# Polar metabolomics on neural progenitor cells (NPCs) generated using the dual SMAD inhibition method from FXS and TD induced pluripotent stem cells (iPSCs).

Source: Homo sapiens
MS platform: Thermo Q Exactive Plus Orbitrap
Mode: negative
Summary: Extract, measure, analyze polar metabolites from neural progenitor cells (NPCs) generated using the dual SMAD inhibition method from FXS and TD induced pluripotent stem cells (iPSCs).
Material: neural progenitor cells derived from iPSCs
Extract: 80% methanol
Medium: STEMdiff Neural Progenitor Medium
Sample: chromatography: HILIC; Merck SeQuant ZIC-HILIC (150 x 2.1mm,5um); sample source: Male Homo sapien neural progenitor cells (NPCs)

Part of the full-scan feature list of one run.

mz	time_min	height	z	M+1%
85.039	9.03	1.7e5	-	-
157.013	9.03	1.6e5	-	-
85.003	9.03	1.5e5	-	-
134.054	9.03	1.5e5	-	-
170.996	9.03	1.3e5	-	-
487.100	9.03	5.4e5	1	14
288.006	9.03	1.9e5	-	-
174.066	9.05	5.7e5	-	-
185.046	9.05	3.5e5	-	-
143.035	9.05	3.4e5	-	-
170.046	9.05	2.8e5	-	-
120.980	9.05	2.7e5	-	-
132.039	9.05	2.5e5	-	-
113.023	9.05	2.4e5	-	-
212.057	9.05	2.2e5	-	-
119.035	9.05	2.1e5	-	-
443.047	9.05	1.9e5	-	-
122.054	9.05	1.6e5	-	-
179.093	9.05	1.3e5	-	-
421.065	9.06	7.1e5	1	9
232.010	9.06	5.5e5	-	-
604.131	9.06	2.6e5	1	16
192.017	9.08	5.4e5	-	-
115.029	9.08	2.6e5	-	-
123.038	9.08	2.0e5	-	-
197.083	9.08	1.9e5	-	-
199.098	9.08	1.5e5	-	-
313.044	9.08	1.4e5	-	-
130.061	9.08	1.4e5	-	-
261.038	9.08	1.3e5	-	-
73.028	9.10	3.3e5	-	-
103.039	9.10	1.9e5	-	-
684.052	9.10	1.4e5	1	27
345.023	9.10	2.4e5	-	-
360.016	9.12	4.1e5	-	-
380.028	9.12	2.2e5	-	-
174.946	9.12	1.7e5	-	-
182.963	9.12	1.5e5	-	-
185.111	9.12	1.4e5	-	-
839.094	9.12	1.4e5	-	-
280.104	9.15	2.9e5	-	-
344.039	9.15	1.3e5	-	-
613.140	9.15	8.8e5	1	22
628.058	9.15	7.2e5	1	20
398.956	9.15	4.4e5	1	12
369.004	9.15	1.6e5	-	-
246.968	9.17	5.1e5	-	-
258.038	9.17	3.8e5	-	-
106.044	9.17	1.9e5	-	-
324.946	9.17	1.8e5	1	13
164.071	9.17	1.4e5	-	-
154.025	9.17	1.3e5	-	-
427.054	9.17	3.2e5	1	13
476.075	9.17	2.3e5	1	12
172.070	9.19	2.0e5	-	-
135.038	9.19	1.6e5	-	-
94.992	9.19	1.4e5	-	-
401.058	9.20	3.7e5	-	-
243.027	9.22	9.9e5	1	5
71.012	9.22	3.3e5	-	-
100.984	9.22	2.8e5	-	-
419.068	9.22	2.5e5	-	-
74.992	9.22	2.5e5	-	-
383.047	9.22	2.2e5	-	-
294.994	9.22	1.7e5	-	-
126.055	9.22	1.4e5	-	-
181.072	9.22	1.4e5	-	-
215.057	9.22	1.3e5	-	-
152.980	9.22	1.2e5	-	-
372.971	9.22	2.6e5	1	11
130.022	9.24	2.8e5	-	-
172.957	9.24	2.8e5	-	-
203.067	9.24	2.6e5	-	-
390.982	9.24	2.1e5	-	-
124.014	9.24	1.8e5	-	-
187.081	9.24	1.7e5	-	-
165.040	9.27	5.5e5	-	-
97.003	9.27	3.4e5	-	-
76.987	9.27	2.7e5	-	-
137.054	9.27	2.7e5	-	-
161.993	9.27	2.6e5	-	-
129.029	9.27	2.5e5	-	-
158.054	9.27	2.4e5	-	-
233.078	9.27	2.3e5	-	-
194.056	9.27	2.1e5	-	-
96.044	9.27	1.8e5	-	-
84.044	9.27	1.7e5	-	-
216.052	9.27	1.6e5	-	-
221.068	9.27	1.6e5	-	-
83.032	9.27	1.5e5	-	-
131.060	9.27	1.5e5	-	-
85.003	9.27	1.4e5	-	-
260.115	9.27	1.3e5	-	-
323.078	9.27	4.2e5	1	7
99.007	9.29	7.9e5	-	-
85.028	9.29	5.8e5	-	-
217.989	9.29	5.0e5	-	-
83.012	9.29	3.3e5	-	-
171.040	9.29	1.8e5	-	-
464.097	9.29	1.8e5	-	-
